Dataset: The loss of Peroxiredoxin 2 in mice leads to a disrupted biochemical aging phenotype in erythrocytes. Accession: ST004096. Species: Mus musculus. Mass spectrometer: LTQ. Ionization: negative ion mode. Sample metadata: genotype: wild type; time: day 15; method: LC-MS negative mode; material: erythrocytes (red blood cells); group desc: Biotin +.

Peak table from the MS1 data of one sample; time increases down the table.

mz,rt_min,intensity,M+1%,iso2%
550.7,5.40,3.8e3,-,-
530.3,5.40,3.2e3,-,-
276.1,5.40,2.9e3,-,-
510.1,5.40,2.5e3,-,-
693.5,5.40,2.4e3,-,-
417.4,5.41,1.0e4,-,-
307.3,5.41,9.1e3,-,-
392.2,5.41,7.6e3,-,-
442.8,5.41,5.7e3,-,-
523.3,5.41,4.7e3,-,-
849.3,5.41,4.5e3,-,-
553.4,5.41,4.4e3,-,-
589.6,5.41,4.3e3,-,-
154.2,5.41,4.1e3,-,-
488.4,5.41,4.0e3,-,-
548.3,5.41,3.5e3,-,-
236.4,5.41,3.0e3,-,-
235.3,5.41,9.8e3,-,-
389.2,5.41,9.7e3,-,-
456.3,5.41,8.3e3,-,-
427.3,5.41,6.7e3,-,-
452.7,5.41,6.2e3,-,-
516.6,5.41,6.1e3,-,-
465.1,5.41,6.0e3,-,-
592.1,5.41,5.8e3,-,-
585.2,5.41,4.3e3,-,-
308.3,5.41,3.9e3,-,-
682.7,5.41,2.0e3,-,-
358.2,5.42,5.3e3,-,-
686.4,5.42,4.5e3,-,-
592.7,5.42,4.3e3,-,-
246.2,5.42,3.7e3,-,-
696.5,5.42,3.1e3,-,-
828.1,5.42,2.7e3,-,-
499.3,5.43,1.3e4,-,-
500.3,5.43,1.2e4,-,-
621.6,5.43,9.6e3,-,-
362.9,5.43,7.8e3,-,-
195.2,5.43,6.2e3,-,-
468.5,5.43,5.2e3,-,-
484.6,5.43,4.1e3,-,-
612.4,5.43,3.8e3,-,-
628.5,5.43,3.3e3,-,-
558.5,5.43,1.1e4,-,-
659.9,5.43,9.0e3,-,-
650.6,5.43,8.7e3,42,-
104.2,5.43,8.7e3,-,-
211.2,5.43,8.7e3,-,-
872.3,5.43,7.5e3,-,-
637.2,5.43,7.3e3,-,-
350.3,5.43,6.3e3,-,-
602.3,5.43,6.0e3,-,-
244.2,5.43,6.0e3,-,-
526.7,5.43,5.1e3,-,-
803.6,5.43,4.6e3,-,-
706.6,5.43,4.4e3,-,-
824.6,5.43,4.0e3,-,-
640.6,5.43,3.8e3,-,-
220.2,5.43,3.7e3,-,-
821.4,5.43,3.7e3,-,-
492.9,5.43,3.6e3,-,-
442.3,5.44,1.3e4,-,-
393.5,5.44,1.1e4,-,-
472.5,5.44,6.6e3,-,-
806.2,5.44,4.0e3,-,-
575.2,5.44,3.9e3,-,-
695.6,5.44,3.8e3,-,-
624.9,5.44,3.3e3,-,-
677.8,5.44,2.9e3,-,-
592.5,5.45,1.1e4,29,-
194.2,5.45,9.0e3,-,-
337.3,5.45,8.5e3,-,-
570.3,5.45,7.7e3,-,-
296.3,5.45,7.7e3,-,-
399.1,5.45,7.2e3,-,-
408.1,5.45,6.0e3,-,-
642.1,5.45,4.9e3,-,-
363.6,5.45,4.9e3,-,-
733.8,5.45,3.6e3,-,-
282.4,5.45,9.5e3,-,-
321.3,5.45,7.9e3,-,-
571.3,5.45,6.9e3,-,-
477.4,5.45,6.8e3,-,-
377.3,5.45,5.9e3,-,-
886.6,5.45,4.2e3,-,-
414.0,5.46,1.0e4,-,-
415.0,5.46,9.7e3,-,-
169.2,5.46,9.1e3,-,-
382.5,5.46,7.0e3,-,-
260.2,5.46,6.7e3,-,-
635.8,5.46,6.0e3,-,-
422.7,5.46,5.9e3,-,-
177.2,5.46,5.7e3,-,-
413.0,5.46,5.5e3,-,-
556.4,5.46,5.0e3,-,-
192.3,5.46,4.7e3,-,-
262.4,5.46,4.7e3,-,-
691.2,5.46,3.2e3,-,-
386.4,5.47,9.8e3,-,-
791.6,5.47,7.8e3,-,-
731.5,5.47,7.7e3,-,-
398.4,5.47,6.4e3,-,-
550.1,5.47,6.2e3,-,-
578.4,5.47,5.9e3,-,-
210.1,5.47,3.7e3,-,-
664.7,5.47,1.2e4,54,-
573.5,5.47,9.5e3,-,-
549.7,5.47,5.9e3,-,-
505.3,5.47,5.3e3,-,-
437.6,5.47,5.0e3,-,-
170.3,5.47,4.8e3,-,-
494.5,5.47,3.8e3,-,-
894.8,5.47,3.8e3,-,-
680.3,5.47,3.7e3,-,-
435.6,5.47,3.5e3,-,-
737.5,5.47,3.5e3,-,-
568.6,5.47,3.4e3,-,-
604.5,5.47,2.8e3,-,-
882.2,5.48,1.2e4,-,-
647.5,5.48,1.1e4,-,-
584.3,5.48,7.4e3,-,-
901.7,5.48,5.2e3,-,-
697.4,5.48,4.9e3,-,-
842.3,5.48,4.7e3,-,-
775.5,5.48,4.1e3,-,-
702.3,5.48,3.1e3,-,-
563.4,5.48,2.7e3,-,-
869.4,5.49,1.2e4,-,-
554.6,5.49,1.1e4,-,-
727.7,5.49,1.0e4,-,-
728.4,5.49,9.3e3,68,-
681.1,5.49,8.6e3,-,-
653.1,5.49,7.8e3,-,-
599.1,5.49,7.7e3,-,-
438.5,5.49,7.4e3,-,-
390.5,5.49,7.3e3,-,-
784.4,5.49,6.5e3,-,-
539.0,5.49,6.4e3,-,-
618.4,5.49,6.4e3,-,-
667.7,5.49,6.3e3,56,-
695.3,5.49,5.8e3,-,-
708.4,5.49,5.5e3,-,-
529.3,5.49,5.5e3,-,-
744.5,5.49,5.0e3,-,-
608.9,5.49,5.0e3,-,-
890.1,5.49,5.0e3,-,-
923.3,5.49,4.8e3,-,-
642.7,5.49,4.1e3,-,-
598.2,5.49,1.2e4,-,-
561.5,5.49,1.1e4,-,-
881.3,5.49,9.1e3,-,-
862.2,5.49,9.0e3,-,-
778.3,5.49,8.8e3,-,-
471.2,5.49,8.8e3,-,-
896.4,5.49,7.4e3,-,-
919.5,5.49,5.8e3,-,-
742.5,5.49,5.2e3,-,-
709.1,5.49,5.2e3,-,-
804.7,5.49,4.9e3,-,-
523.8,5.49,3.5e3,-,-
576.3,5.49,3.0e3,-,-
251.4,5.50,1.2e4,-,-
597.6,5.50,1.2e4,-,-
182.2,5.50,1.1e4,-,-
155.1,5.50,1.0e4,-,-
469.2,5.50,9.0e3,-,-
634.8,5.50,8.9e3,-,-
638.7,5.50,8.4e3,-,-
660.8,5.50,8.4e3,-,-
231.2,5.50,7.8e3,-,-
583.8,5.50,7.7e3,-,-
136.2,5.50,7.7e3,-,-
877.5,5.50,7.2e3,-,-
736.5,5.50,6.9e3,-,-
374.2,5.50,6.6e3,-,-
838.4,5.50,5.5e3,-,-
730.7,5.50,5.2e3,-,-
180.2,5.50,5.1e3,-,-
461.4,5.51,1.2e4,48,-
811.4,5.51,9.2e3,-,-
538.7,5.51,7.6e3,-,-
721.5,5.51,6.5e3,-,-
421.5,5.51,6.2e3,-,-
391.3,5.51,6.1e3,-,-
640.0,5.51,6.0e3,-,-
726.2,5.51,5.6e3,-,-
705.5,5.51,4.9e3,-,-
276.1,5.51,4.2e3,-,-
688.8,5.51,3.6e3,-,-
355.2,5.51,1.2e4,-,-
377.4,5.51,6.3e3,-,-
245.2,5.51,5.8e3,-,-
264.2,5.51,5.4e3,-,-
580.2,5.51,4.9e3,-,-
842.6,5.51,3.9e3,-,-
585.2,5.51,3.3e3,-,-
625.0,5.51,3.2e3,-,-
669.1,5.51,2.9e3,-,-
689.8,5.51,2.6e3,-,-
411.4,5.52,7.2e3,-,-
244.4,5.52,7.0e3,-,-
694.2,5.52,6.5e3,-,-
141.1,5.52,6.1e3,-,-
520.4,5.52,6.0e3,-,-
693.0,5.52,4.5e3,-,-
489.2,5.52,1.2e4,-,-
258.9,5.52,1.1e4,-,-
722.5,5.52,1.1e4,-,-
273.5,5.52,7.6e3,-,-
595.0,5.52,6.4e3,-,-
494.6,5.52,6.2e3,-,-
433.4,5.52,5.9e3,-,-
551.4,5.52,5.8e3,-,-
495.0,5.52,5.5e3,-,-
416.7,5.52,5.4e3,-,-
132.3,5.52,5.4e3,-,-
370.5,5.52,5.3e3,-,-
569.9,5.52,4.4e3,-,-
156.2,5.52,3.7e3,-,-
724.4,5.52,3.6e3,-,-
894.4,5.52,3.4e3,-,-
590.4,5.52,3.0e3,-,-
459.2,5.53,1.2e4,-,-
633.0,5.53,1.1e4,-,-
663.6,5.53,9.3e3,-,-
852.5,5.53,9.0e3,81,-
694.6,5.53,8.0e3,-,-
664.9,5.53,6.2e3,-,-
261.2,5.53,6.1e3,-,-
732.5,5.53,5.5e3,-,-
486.7,5.53,4.5e3,-,-
577.5,5.53,4.4e3,-,-
495.6,5.53,3.6e3,-,-
712.7,5.53,2.7e3,-,-
861.4,5.54,1.3e4,-,-
762.7,5.54,1.1e4,-,-
247.2,5.54,9.7e3,-,-
649.8,5.54,8.3e3,-,-
845.6,5.54,8.0e3,-,-
635.2,5.54,7.0e3,-,-
426.4,5.54,6.8e3,-,-
356.4,5.54,6.7e3,-,-
702.7,5.54,6.6e3,-,-
465.5,5.54,6.2e3,-,-
289.2,5.54,5.0e3,-,-
497.3,5.54,4.6e3,-,-
691.4,5.54,4.2e3,-,-
661.6,5.54,4.1e3,-,-
290.3,5.54,3.5e3,-,-
226.1,5.54,3.0e3,-,-
909.1,5.54,2.9e3,-,-
163.2,5.54,1.2e4,-,-
395.4,5.54,9.4e3,-,-
337.3,5.54,8.5e3,-,-
652.6,5.54,8.3e3,-,-
387.3,5.54,6.7e3,-,-
693.5,5.54,6.5e3,-,-
374.4,5.54,6.5e3,-,-
201.2,5.54,6.1e3,-,-
342.4,5.54,6.0e3,-,-
611.0,5.54,5.6e3,-,-
434.5,5.54,5.4e3,-,-
384.6,5.54,4.8e3,-,-
508.5,5.54,4.8e3,-,-
706.4,5.54,4.7e3,-,-
805.5,5.54,3.8e3,-,-
118.2,5.54,3.2e3,-,-
414.5,5.54,3.1e3,-,-
673.4,5.54,3.0e3,-,-
556.2,5.54,3.0e3,-,-
571.5,5.54,2.9e3,-,-
328.4,5.55,8.0e3,-,-
427.2,5.55,7.9e3,-,-
507.5,5.55,7.8e3,-,-
390.5,5.55,7.1e3,-,-
716.8,5.55,6.7e3,-,-
386.6,5.55,6.7e3,-,-
653.9,5.55,6.0e3,-,-
596.4,5.55,4.2e3,-,-
564.6,5.55,3.8e3,-,-
761.6,5.55,1.2e4,-,-
478.3,5.55,8.9e3,-,-
664.7,5.55,6.0e3,-,-
680.3,5.55,5.1e3,-,-
422.6,5.55,4.9e3,-,-
630.4,5.55,4.4e3,-,-
586.4,5.55,3.4e3,-,-
372.4,5.56,1.2e4,-,-
373.2,5.56,1.0e4,-,-
855.5,5.56,9.3e3,-,-
592.6,5.56,7.6e3,-,-
369.3,5.56,7.3e3,-,-
398.4,5.56,6.5e3,-,-
521.4,5.56,5.1e3,-,-
477.8,5.56,4.7e3,-,-
889.2,5.57,8.5e3,-,-
456.5,5.57,7.5e3,-,-
308.4,5.57,6.9e3,-,-
848.3,5.57,5.8e3,-,-
670.4,5.57,3.7e3,-,-
144.3,5.57,1.0e4,-,-
519.5,5.57,9.4e3,-,-
640.3,5.57,8.7e3,-,-
419.4,5.57,8.6e3,-,-
146.2,5.57,6.9e3,-,-
903.9,5.57,5.7e3,88,-
690.6,5.57,5.3e3,-,-
483.4,5.57,5.3e3,-,-
154.2,5.57,4.9e3,-,-
545.5,5.57,4.6e3,-,-
611.5,5.57,4.6e3,-,-
821.2,5.57,4.2e3,-,-
629.3,5.57,2.7e3,-,-
818.2,5.58,1.1e4,-,-
393.0,5.58,1.0e4,-,-
400.3,5.58,8.9e3,-,-
371.3,5.58,8.2e3,-,-
654.4,5.58,7.2e3,-,-
570.0,5.58,4.9e3,-,-
209.2,5.58,4.8e3,-,-
265.3,5.58,4.2e3,-,-
581.5,5.58,3.7e3,-,-
748.7,5.58,3.6e3,-,-
450.5,5.59,7.7e3,-,-
375.3,5.59,7.1e3,-,-
594.8,5.59,6.2e3,-,-
681.6,5.59,5.7e3,-,-
823.3,5.59,3.3e3,-,-
436.5,5.59,2.4e3,-,-
506.5,5.59,1.2e4,-,-
843.2,5.59,1.1e4,76,-
868.2,5.59,9.8e3,-,-
729.4,5.59,8.1e3,70,-
610.5,5.59,6.6e3,-,-
499.4,5.59,6.4e3,-,-
423.4,5.59,6.1e3,-,-
826.3,5.59,4.8e3,-,-
804.4,5.59,4.5e3,-,-
522.5,5.59,3.4e3,-,-
847.3,5.60,9.9e3,-,-
845.4,5.60,9.4e3,-,-
420.3,5.60,9.3e3,-,-
570.9,5.60,4.6e3,-,-
704.2,5.60,4.5e3,-,-
715.5,5.60,4.1e3,-,-
438.5,5.60,4.0e3,-,-
244.1,5.60,3.0e3,-,-
854.6,5.61,1.2e4,-,-
888.2,5.61,1.0e4,-,-
644.6,5.61,7.9e3,-,-
260.2,5.61,4.7e3,-,-
451.4,5.61,4.6e3,-,-
502.2,5.61,1.2e4,-,-
355.4,5.61,1.1e4,-,-
413.3,5.61,1.0e4,-,-
691.7,5.61,1.0e4,-,-
574.2,5.61,9.6e3,-,-
921.7,5.61,8.6e3,-,-
613.6,5.61,8.6e3,-,-
867.6,5.61,6.9e3,-,-
697.5,5.61,5.7e3,-,-
600.2,5.61,5.6e3,-,-
480.4,5.62,1.2e4,-,-
743.6,5.62,1.2e4,-,-
338.4,5.62,1.2e4,-,-
504.4,5.62,1.2e4,-,-
471.1,5.62,1.1e4,-,-
485.2,5.62,8.3e3,-,-
724.6,5.62,7.3e3,-,-
620.1,5.62,6.7e3,-,-
837.5,5.62,6.4e3,-,-
879.4,5.62,5.2e3,-,-
564.5,5.62,4.5e3,-,-
802.6,5.62,4.2e3,-,-
470.0,5.62,4.2e3,-,-
410.4,5.63,1.3e4,-,-
443.5,5.63,1.3e4,-,-
580.3,5.63,1.2e4,-,-
506.1,5.63,1.1e4,-,-
766.5,5.63,9.9e3,-,-
829.6,5.63,9.4e3,-,-
139.1,5.63,9.3e3,-,-
772.4,5.63,9.1e3,-,-
326.5,5.63,8.1e3,-,-
675.8,5.63,8.0e3,-,-
193.2,5.63,7.4e3,-,-
838.0,5.63,7.2e3,-,-
730.1,5.63,7.1e3,-,-
733.8,5.63,6.4e3,-,-
939.7,5.63,1.1e4,-,-
742.7,5.63,1.1e4,-,-
375.8,5.63,1.1e4,-,-
119.1,5.63,1.1e4,-,-
902.4,5.63,8.3e3,-,-
412.5,5.63,8.2e3,-,-
689.8,5.63,8.1e3,-,-
251.3,5.63,7.8e3,-,-
357.4,5.63,6.6e3,-,-
196.2,5.63,4.6e3,-,-
217.2,5.63,3.5e3,-,-
